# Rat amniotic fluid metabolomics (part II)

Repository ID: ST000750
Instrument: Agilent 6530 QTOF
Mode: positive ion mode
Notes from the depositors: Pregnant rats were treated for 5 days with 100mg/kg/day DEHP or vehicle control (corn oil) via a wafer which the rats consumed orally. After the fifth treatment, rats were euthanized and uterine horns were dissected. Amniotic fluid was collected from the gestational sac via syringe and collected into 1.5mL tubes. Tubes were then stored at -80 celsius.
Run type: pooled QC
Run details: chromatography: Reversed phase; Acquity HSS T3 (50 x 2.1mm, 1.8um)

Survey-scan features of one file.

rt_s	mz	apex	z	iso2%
1382	413.266	1.5e6	1	-
1382	410.256	1.2e5	2	-
1382	256.146	5.4e4	2	-
1382	235.633	3.7e4	-	-
1383	707.489	3.3e4	2	-
1384	167.037	7.0e4	1	-
1384	429.240	6.9e4	1	13
1384	803.536	7.0e6	1	18
1384	391.284	3.8e6	1	4
1384	149.026	4.8e5	1	1
1384	279.161	2.1e5	1	2
1384	113.136	1.9e5	1	-
1384	436.342	1.7e5	1	5
1384	71.089	8.3e4	1	-
1384	74.100	7.5e4	1	-
1384	464.372	4.8e4	1	7
1384	422.324	3.6e4	1	6
1385	803.524	6.9e6	1	18
1385	261.148	6.4e4	1	-
1385	437.341	4.8e4	1	-
1385	464.367	4.6e4	1	7
1386	605.891	7.4e5	2	-
1386	614.376	2.2e5	2	-
1386	615.876	9.3e4	1	4
1386	798.554	4.6e4	1	22
1386	798.542	4.7e4	-	-
1387	865.502	5.3e4	1	-
1387	319.261	5.1e4	1	-
1388	362.247	5.1e4	2	-
1388	256.146	4.9e4	2	-
1388	235.632	3.7e4	2	-
1389	414.271	5.8e5	1	-
1389	413.436	1.6e5	-	-
1390	619.491	2.4e5	1	9
1390	713.503	7.0e4	1	15
1390	635.455	3.5e4	1	16
1390	323.226	1.3e5	1	-
1390	364.252	1.1e5	1	3
1390	617.474	9.5e4	1	-
1390	423.253	6.9e4	1	40
